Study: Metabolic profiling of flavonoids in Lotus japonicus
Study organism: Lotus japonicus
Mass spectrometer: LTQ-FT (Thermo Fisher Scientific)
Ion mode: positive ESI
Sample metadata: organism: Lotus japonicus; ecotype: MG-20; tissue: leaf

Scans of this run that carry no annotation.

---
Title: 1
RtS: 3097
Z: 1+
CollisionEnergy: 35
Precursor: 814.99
x: [437.95, 437.96, 438.96, 439.96, 455.97, 457.97, 531.98, 533.97, 617.06, 619.06]
I: [18, 100, 15, 64, 13, 10, 24, 15, 12, 10]

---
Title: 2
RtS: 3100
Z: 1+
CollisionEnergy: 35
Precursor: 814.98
x: [437.95, 437.96, 438.96, 439.96, 455.97, 457.97, 531.98, 533.97, 617.06, 619.06]
I: [17, 100, 11, 58, 14, 9, 25, 16, 12, 9]

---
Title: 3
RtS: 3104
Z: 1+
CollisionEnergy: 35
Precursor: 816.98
x: [437.95, 437.96, 438.96, 439.96, 440.96, 441.96, 457.97, 531.98, 533.97, 619.06]
I: [9, 55, 9, 100, 10, 23, 10, 11, 23, 12]

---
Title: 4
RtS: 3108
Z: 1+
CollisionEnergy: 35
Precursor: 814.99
x: [218.98, 437.95, 437.96, 438.96, 439.95, 439.96, 455.97, 531.98, 533.97, 617.07]
I: [7, 17, 100, 12, 10, 55, 11, 23, 11, 11]

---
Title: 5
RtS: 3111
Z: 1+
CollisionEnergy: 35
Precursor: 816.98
x: [437.95, 437.96, 438.96, 439.96, 440.96, 441.96, 457.97, 531.98, 533.97, 619.06]
I: [9, 57, 12, 100, 12, 24, 13, 11, 26, 16]

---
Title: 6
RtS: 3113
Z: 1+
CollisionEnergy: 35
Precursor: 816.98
x: [437.95, 437.96, 438.96, 439.96, 440.96, 441.95, 457.97, 531.98, 533.97, 619.06]
I: [9, 54, 10, 100, 9, 23, 11, 11, 22, 10]

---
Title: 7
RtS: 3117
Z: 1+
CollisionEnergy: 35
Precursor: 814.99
x: [218.98, 437.95, 437.96, 438.96, 439.96, 440.96, 455.97, 531.98, 533.97, 617.07]
I: [9, 18, 100, 11, 66, 10, 12, 18, 12, 8]

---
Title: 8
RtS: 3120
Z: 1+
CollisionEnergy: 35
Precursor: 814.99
x: [218.98, 437.95, 437.96, 438.96, 439.96, 455.97, 457.97, 531.98, 533.97, 617.07]
I: [7, 17, 100, 11, 58, 14, 8, 23, 14, 13]

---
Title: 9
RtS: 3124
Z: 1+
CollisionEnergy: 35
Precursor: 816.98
x: [437.95, 437.96, 438.96, 439.96, 440.96, 441.96, 457.97, 531.98, 533.97, 619.06]
I: [10, 58, 9, 100, 11, 28, 17, 12, 26, 13]

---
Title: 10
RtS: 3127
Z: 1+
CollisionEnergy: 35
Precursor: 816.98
x: [437.95, 437.96, 438.96, 439.96, 440.96, 441.95, 457.97, 531.98, 533.97, 619.06]
I: [11, 62, 10, 100, 9, 19, 12, 12, 26, 11]

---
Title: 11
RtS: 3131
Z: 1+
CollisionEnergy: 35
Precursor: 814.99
x: [437.95, 437.96, 438.96, 439.96, 440.96, 455.97, 457.97, 531.98, 533.97, 617.07]
I: [16, 100, 17, 72, 9, 11, 7, 14, 10, 8]

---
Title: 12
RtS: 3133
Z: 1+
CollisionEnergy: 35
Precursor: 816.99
x: [437.95, 437.96, 438.96, 439.96, 440.96, 441.95, 457.97, 531.98, 533.97, 619.06]
I: [11, 62, 8, 100, 9, 22, 11, 13, 24, 11]

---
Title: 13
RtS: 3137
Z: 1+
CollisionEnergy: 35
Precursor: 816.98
x: [437.95, 437.96, 438.96, 439.96, 440.96, 441.96, 457.97, 531.98, 533.97, 619.06]
I: [10, 56, 9, 100, 10, 29, 13, 13, 28, 14]

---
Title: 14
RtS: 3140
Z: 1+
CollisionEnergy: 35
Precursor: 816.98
x: [437.95, 437.96, 438.96, 439.96, 440.96, 441.96, 457.97, 531.98, 533.97, 619.06]
I: [11, 62, 8, 100, 8, 20, 12, 13, 25, 12]

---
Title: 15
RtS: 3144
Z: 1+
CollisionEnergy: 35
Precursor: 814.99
x: [437.95, 437.96, 438.96, 439.96, 455.97, 457.97, 531.98, 533.97, 617.06, 619.06]
I: [18, 100, 13, 64, 15, 9, 25, 15, 11, 8]

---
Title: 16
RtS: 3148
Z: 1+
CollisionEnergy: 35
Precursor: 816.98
x: [437.95, 437.96, 438.96, 439.96, 441.95, 455.97, 457.97, 531.98, 533.97, 619.06]
I: [12, 70, 9, 100, 22, 8, 14, 13, 27, 13]

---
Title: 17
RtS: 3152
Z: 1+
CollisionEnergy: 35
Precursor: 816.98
x: [437.95, 437.96, 438.96, 439.96, 440.96, 441.95, 457.97, 531.98, 533.97, 619.06]
I: [11, 64, 9, 100, 9, 24, 15, 13, 26, 15]

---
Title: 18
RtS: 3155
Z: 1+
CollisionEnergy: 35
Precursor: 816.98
x: [437.95, 437.96, 438.96, 439.96, 440.96, 441.96, 457.97, 531.98, 533.97, 619.06]
I: [9, 58, 11, 100, 14, 28, 15, 15, 27, 17]

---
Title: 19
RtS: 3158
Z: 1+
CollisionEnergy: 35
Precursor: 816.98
x: [437.95, 437.96, 438.96, 439.96, 440.96, 441.95, 457.97, 531.98, 533.97, 619.06]
I: [11, 64, 10, 100, 9, 21, 13, 13, 22, 12]

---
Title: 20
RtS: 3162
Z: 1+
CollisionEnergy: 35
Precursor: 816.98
x: [437.96, 438.96, 439.95, 439.96, 440.96, 441.96, 457.97, 531.98, 533.97, 619.06]
I: [56, 10, 18, 100, 14, 26, 13, 12, 27, 14]

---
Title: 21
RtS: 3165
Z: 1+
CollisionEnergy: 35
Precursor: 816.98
x: [437.95, 437.96, 438.96, 439.96, 440.96, 441.95, 457.97, 531.98, 533.97, 619.06]
I: [10, 64, 9, 100, 9, 22, 16, 14, 28, 14]

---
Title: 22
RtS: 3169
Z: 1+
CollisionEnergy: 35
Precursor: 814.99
x: [437.95, 437.96, 438.96, 439.95, 439.96, 455.97, 531.98, 533.97, 617.07, 619.06]
I: [17, 100, 15, 11, 54, 12, 18, 10, 11, 8]

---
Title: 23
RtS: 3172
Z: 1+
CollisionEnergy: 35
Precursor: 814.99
x: [437.95, 437.96, 438.96, 439.95, 439.96, 455.97, 531.98, 533.97, 617.07, 619.06]
I: [18, 100, 17, 9, 58, 11, 15, 12, 12, 10]

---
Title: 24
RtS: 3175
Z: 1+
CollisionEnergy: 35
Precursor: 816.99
x: [437.96, 438.96, 439.96, 440.96, 441.96, 455.97, 457.97, 531.98, 533.97, 619.06]
I: [48, 7, 100, 8, 21, 7, 10, 8, 16, 9]

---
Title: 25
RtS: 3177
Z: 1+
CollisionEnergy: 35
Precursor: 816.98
x: [437.96, 438.96, 439.95, 439.96, 440.96, 441.96, 457.97, 533.97, 619.06, 720.97]
I: [53, 10, 17, 100, 12, 27, 11, 23, 11, 9]

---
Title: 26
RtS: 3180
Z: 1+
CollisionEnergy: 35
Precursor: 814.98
x: [437.95, 437.96, 438.96, 439.95, 439.96, 455.97, 531.98, 533.97, 617.06, 619.06]
I: [17, 100, 16, 11, 55, 12, 21, 12, 14, 8]

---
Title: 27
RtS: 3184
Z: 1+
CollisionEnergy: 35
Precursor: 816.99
x: [437.95, 437.96, 438.96, 439.96, 440.96, 441.96, 457.97, 531.98, 533.97, 619.06]
I: [11, 63, 10, 100, 10, 24, 12, 13, 23, 14]

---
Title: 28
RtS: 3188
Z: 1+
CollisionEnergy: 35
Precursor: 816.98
x: [437.95, 437.96, 439.96, 440.96, 441.95, 455.97, 457.97, 531.98, 533.97, 619.06]
I: [9, 60, 100, 9, 25, 8, 14, 13, 25, 12]

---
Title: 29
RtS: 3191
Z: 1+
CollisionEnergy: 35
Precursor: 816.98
x: [437.95, 437.96, 439.96, 440.96, 441.95, 455.97, 457.97, 531.98, 533.97, 619.06]
I: [10, 62, 100, 10, 28, 9, 14, 13, 27, 13]

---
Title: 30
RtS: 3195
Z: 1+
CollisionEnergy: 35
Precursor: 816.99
x: [437.95, 437.96, 438.96, 439.96, 440.96, 441.95, 457.97, 531.98, 533.97, 619.06]
I: [10, 60, 9, 100, 11, 24, 12, 13, 22, 12]
